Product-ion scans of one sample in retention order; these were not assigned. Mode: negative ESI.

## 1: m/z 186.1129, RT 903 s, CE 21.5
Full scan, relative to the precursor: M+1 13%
[
186.113(100)
158.892(18)
142.897(14)
142.094(4)
139.888(5)
125.096(68)
]

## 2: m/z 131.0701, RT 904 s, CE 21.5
[
131.070(29)
127.919(4)
113.925(100)
99.924(28)
87.044(32)
85.064(14)
]

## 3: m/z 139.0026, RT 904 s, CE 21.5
[
139.003(100)
124.894(27)
111.007(56)
106.944(21)
96.959(31)
71.058(66)
71.055(60)
71.049(50)
]

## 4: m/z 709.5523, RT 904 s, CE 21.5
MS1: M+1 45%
[
709.552(44)
438.263(8)
288.293(100)
241.217(31)
]

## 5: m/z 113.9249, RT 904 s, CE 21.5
[
113.925(100)
97.930(12)
69.998(52)
68.994(60)
59.049(1)
]

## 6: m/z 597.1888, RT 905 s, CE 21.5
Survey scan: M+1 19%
[
580.483(4)
158.974(100)
126.834(4)
123.957(4)
115.919(39)
112.984(13)
100.932(18)
68.995(4)
]

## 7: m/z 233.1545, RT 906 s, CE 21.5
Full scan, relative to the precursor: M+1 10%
[
233.154(100)
222.061(1)
188.942(2)
108.846(1)
94.038(1)
63.095(1)
]

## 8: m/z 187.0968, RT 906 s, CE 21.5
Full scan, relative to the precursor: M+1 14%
[
187.097(100)
159.893(20)
158.892(13)
143.898(7)
142.897(10)
141.127(2)
126.099(3)
125.096(42)
116.927(2)
115.920(2)
79.920(2)
59.012(3)
]

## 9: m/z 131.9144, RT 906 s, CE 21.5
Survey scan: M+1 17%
[
115.919(100)
100.932(7)
99.924(7)
69.880(7)
]

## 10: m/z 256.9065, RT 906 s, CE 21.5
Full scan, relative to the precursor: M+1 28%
[
198.864(100)
192.230(3)
73.045(3)
]

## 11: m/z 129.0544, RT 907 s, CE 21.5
[
129.055(22)
101.023(33)
99.924(100)
85.028(78)
52.984(19)
]

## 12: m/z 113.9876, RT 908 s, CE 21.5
[
113.988(19)
97.930(27)
69.998(91)
68.994(100)
68.013(2)
59.049(4)
57.033(2)
]

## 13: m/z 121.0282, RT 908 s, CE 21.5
[
121.028(100)
100.951(3)
]

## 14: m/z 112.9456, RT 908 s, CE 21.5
[
68.994(100)
]

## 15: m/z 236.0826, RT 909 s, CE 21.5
[
236.083(20)
204.940(8)
178.040(100)
176.025(71)
174.009(36)
145.930(11)
103.919(21)
91.930(27)
]

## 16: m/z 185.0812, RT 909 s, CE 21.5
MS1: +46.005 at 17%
[
185.081(47)
161.802(7)
156.894(100)
143.917(8)
141.091(64)
140.899(71)
125.096(15)
113.060(8)
]

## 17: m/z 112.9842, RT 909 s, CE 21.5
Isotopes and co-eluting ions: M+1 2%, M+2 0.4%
[
112.984(9)
68.994(100)
]

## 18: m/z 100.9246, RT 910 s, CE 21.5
[
100.966(1)
100.932(100)
100.925(26)
100.902(1)
99.924(30)
]

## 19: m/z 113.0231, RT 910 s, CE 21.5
[
68.994(100)
]

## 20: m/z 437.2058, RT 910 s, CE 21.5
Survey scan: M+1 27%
[
241.051(4)
188.054(4)
112.984(100)
71.060(6)
71.057(8)
71.052(12)
68.994(12)
67.988(3)
]

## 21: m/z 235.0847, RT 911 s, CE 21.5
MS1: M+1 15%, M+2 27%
[
202.938(35)
178.040(48)
176.024(30)
173.011(30)
146.959(83)
145.016(100)
128.984(35)
106.927(30)
103.918(39)
102.932(39)
99.932(19)
90.932(69)
65.028(19)
]

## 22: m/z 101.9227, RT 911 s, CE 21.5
[
101.923(86)
99.924(100)
57.033(3)
]

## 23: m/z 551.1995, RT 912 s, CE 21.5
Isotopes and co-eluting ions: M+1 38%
[
508.020(4)
255.307(4)
138.137(3)
126.830(3)
112.984(100)
69.047(3)
68.994(15)
57.955(3)
]

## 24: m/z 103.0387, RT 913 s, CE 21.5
[
103.039(28)
100.925(54)
99.924(40)
59.049(18)
57.033(100)
]

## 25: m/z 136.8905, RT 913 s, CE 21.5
[
136.891(100)
93.033(18)
]

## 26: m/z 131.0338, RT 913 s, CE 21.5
[
131.034(17)
113.925(100)
113.023(7)
99.924(41)
98.938(8)
91.887(4)
87.044(34)
85.064(11)
55.954(4)
]

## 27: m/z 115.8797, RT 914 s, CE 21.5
[
115.881(5)
99.924(100)
]

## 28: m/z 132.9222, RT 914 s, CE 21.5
[
132.922(19)
116.920(4)
115.919(100)
100.932(8)
71.049(2)
]

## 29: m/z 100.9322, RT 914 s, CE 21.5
[
101.023(1)
100.932(100)
100.925(25)
100.898(1)
99.924(27)
]

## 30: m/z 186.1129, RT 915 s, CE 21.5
[
186.113(100)
158.892(19)
142.897(13)
141.903(4)
125.096(52)
99.925(4)
98.074(3)
97.064(3)
]

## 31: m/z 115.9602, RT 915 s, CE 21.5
[
115.962(6)
99.924(100)
70.909(8)
]

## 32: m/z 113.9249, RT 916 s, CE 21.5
[
113.925(100)
97.930(11)
70.065(4)
70.060(4)
69.998(39)
68.994(45)
59.049(1)
]

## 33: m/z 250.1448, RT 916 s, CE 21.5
[
250.145(100)
204.979(3)
150.155(2)
134.986(5)
103.919(5)
72.907(3)
]

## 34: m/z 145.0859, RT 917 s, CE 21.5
[
145.085(3)
116.927(3)
116.919(10)
115.919(100)
101.932(7)
101.059(4)
100.932(59)
99.924(6)
83.049(3)
]

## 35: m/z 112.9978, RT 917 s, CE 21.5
[
68.994(100)
]

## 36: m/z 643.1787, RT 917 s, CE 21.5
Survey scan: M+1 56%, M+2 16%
[
158.975(100)
115.919(47)
100.932(18)
]

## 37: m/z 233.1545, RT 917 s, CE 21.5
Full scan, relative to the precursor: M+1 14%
[
233.154(100)
188.942(2)
110.901(1)
83.049(1)
]

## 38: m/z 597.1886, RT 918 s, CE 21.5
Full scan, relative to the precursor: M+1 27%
[
556.069(3)
219.084(3)
158.974(100)
144.853(3)
115.919(40)
112.984(14)
100.932(18)
]

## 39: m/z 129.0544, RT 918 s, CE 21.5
[
129.055(24)
101.023(20)
99.924(100)
96.134(24)
85.028(56)
84.937(36)
]

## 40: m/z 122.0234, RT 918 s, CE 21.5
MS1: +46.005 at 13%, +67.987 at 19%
[
122.023(100)
94.034(8)
94.028(27)
]

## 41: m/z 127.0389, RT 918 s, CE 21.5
[
127.039(9)
88.015(4)
83.049(10)
68.959(100)
62.016(4)
]

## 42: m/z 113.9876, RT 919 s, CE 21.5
[
113.988(17)
108.946(2)
97.930(19)
69.998(87)
68.994(100)
]

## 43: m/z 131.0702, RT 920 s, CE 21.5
[
131.070(24)
113.925(100)
99.924(31)
98.937(7)
87.044(33)
85.064(10)
75.920(5)
]

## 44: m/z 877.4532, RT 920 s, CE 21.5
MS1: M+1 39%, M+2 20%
[
785.444(77)
579.203(51)
569.217(100)
541.224(12)
535.213(20)
525.227(43)
523.217(13)
427.002(6)
378.061(6)
274.736(6)
270.966(9)
196.037(8)
79.870(6)
73.084(5)
]

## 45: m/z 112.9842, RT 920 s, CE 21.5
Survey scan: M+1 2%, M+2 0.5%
[
112.984(10)
68.994(100)
]

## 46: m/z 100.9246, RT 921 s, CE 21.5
[
100.967(1)
100.932(100)
100.925(33)
100.901(1)
99.924(35)
]

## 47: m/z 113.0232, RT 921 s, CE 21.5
[
68.994(100)
]

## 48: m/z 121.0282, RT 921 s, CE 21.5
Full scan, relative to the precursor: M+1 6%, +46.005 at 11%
[
121.028(100)
94.028(6)
70.030(28)
]

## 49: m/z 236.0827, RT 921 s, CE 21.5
[
236.083(21)
190.928(9)
178.040(100)
176.024(81)
174.009(23)
153.991(8)
145.930(10)
103.919(27)
91.930(22)
]

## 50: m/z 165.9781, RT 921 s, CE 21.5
[
165.978(100)
68.890(13)
68.886(49)
]

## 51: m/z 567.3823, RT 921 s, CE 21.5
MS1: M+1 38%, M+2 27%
[
567.383(100)
521.340(14)
513.709(2)
258.119(2)
225.068(3)
139.955(1)
79.112(2)
70.880(2)
63.044(6)
]

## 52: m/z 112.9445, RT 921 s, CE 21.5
[
68.994(100)
]

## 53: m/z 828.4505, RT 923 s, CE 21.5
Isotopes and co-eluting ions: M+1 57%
[
828.449(100)
810.438(14)
768.406(29)
763.182(5)
562.164(4)
480.257(4)
468.808(6)
415.284(4)
279.232(9)
196.895(5)
158.974(5)
149.027(4)
]

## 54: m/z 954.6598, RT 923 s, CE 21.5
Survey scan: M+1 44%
[
736.493(100)
476.282(3)
474.263(5)
279.233(45)
277.217(36)
]

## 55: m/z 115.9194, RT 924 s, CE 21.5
[
115.919(100)
99.924(11)
]

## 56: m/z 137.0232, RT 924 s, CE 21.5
[
137.023(100)
108.020(12)
93.044(19)
93.033(88)
]

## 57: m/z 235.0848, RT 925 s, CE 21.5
[
202.940(20)
178.040(38)
176.024(20)
146.959(40)
145.016(100)
137.832(15)
128.984(22)
103.919(28)
102.932(17)
90.932(48)
89.924(15)
]

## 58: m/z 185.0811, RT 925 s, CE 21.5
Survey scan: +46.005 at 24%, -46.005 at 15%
[
185.081(90)
156.894(100)
143.039(13)
141.091(95)
140.899(97)
125.096(38)
123.080(19)
114.085(12)
]

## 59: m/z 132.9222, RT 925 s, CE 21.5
[
132.922(18)
116.919(4)
115.919(100)
100.932(7)
]

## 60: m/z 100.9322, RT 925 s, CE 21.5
[
100.966(1)
100.932(100)
100.925(30)
100.902(1)
100.896(1)
99.924(34)
]

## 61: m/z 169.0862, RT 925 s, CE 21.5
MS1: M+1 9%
[
169.086(45)
137.922(5)
125.096(100)
125.060(7)
97.065(6)
83.049(8)
71.049(12)
]

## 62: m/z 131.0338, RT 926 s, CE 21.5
[
131.034(11)
113.925(100)
99.924(22)
87.044(36)
85.064(15)
]

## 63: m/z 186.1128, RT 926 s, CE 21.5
[
186.113(100)
175.951(4)
158.892(21)
142.897(12)
125.096(71)
113.091(4)
]

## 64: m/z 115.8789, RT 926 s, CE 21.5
[
115.882(6)
99.924(100)
]

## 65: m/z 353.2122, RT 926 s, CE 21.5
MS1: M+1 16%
[
353.212(100)
219.247(4)
219.228(8)
138.468(4)
104.247(3)
104.148(3)
97.266(12)
65.370(4)
]

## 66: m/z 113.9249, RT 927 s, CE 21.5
[
113.925(100)
97.930(11)
70.062(10)
69.998(45)
68.994(54)
59.049(1)
]

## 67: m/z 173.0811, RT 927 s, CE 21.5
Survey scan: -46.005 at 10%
[
173.081(100)
129.090(5)
127.112(4)
116.927(13)
115.919(10)
111.080(48)
104.861(3)
100.932(7)
99.924(11)
69.925(34)
59.012(7)
]

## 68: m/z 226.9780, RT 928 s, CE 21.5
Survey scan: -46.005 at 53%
[
183.139(6)
158.975(8)
142.888(6)
112.984(100)
71.060(12)
71.056(16)
71.051(17)
68.994(7)
]

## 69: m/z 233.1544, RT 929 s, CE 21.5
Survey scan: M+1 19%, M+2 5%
[
233.154(100)
221.012(1)
188.941(2)
176.942(1)
83.049(1)
79.978(1)
]

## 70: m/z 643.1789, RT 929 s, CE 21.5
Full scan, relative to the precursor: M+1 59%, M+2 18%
[
375.783(2)
223.134(2)
158.974(100)
115.919(45)
112.018(2)
100.932(23)
]

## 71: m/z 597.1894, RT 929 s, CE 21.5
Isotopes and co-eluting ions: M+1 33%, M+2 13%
[
525.060(6)
343.062(5)
329.117(5)
158.975(100)
139.870(5)
115.919(42)
112.984(14)
112.071(5)
100.932(20)
94.105(6)
77.038(5)
67.978(6)
]

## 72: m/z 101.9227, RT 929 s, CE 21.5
[
101.923(73)
99.924(100)
57.033(2)
]

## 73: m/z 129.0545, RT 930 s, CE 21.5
[
129.054(45)
99.924(100)
85.028(81)
84.937(28)
71.059(54)
71.056(59)
71.051(45)
50.038(21)
]

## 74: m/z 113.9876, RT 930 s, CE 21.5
[
113.988(15)
97.930(24)
69.998(80)
68.994(100)
]

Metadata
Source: Solanum lycopersicum
MS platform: Thermo Q Exactive Plus Orbitrap
Study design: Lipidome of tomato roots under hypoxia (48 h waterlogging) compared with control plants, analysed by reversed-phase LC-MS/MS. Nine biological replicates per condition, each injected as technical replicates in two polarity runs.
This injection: extract: isopropanol/chloroform/methanol lipid extraction; material: roots; method: C30 reversed phase, negative mode; strain: Moneymaker; treatment: control (no waterlogging)
Title: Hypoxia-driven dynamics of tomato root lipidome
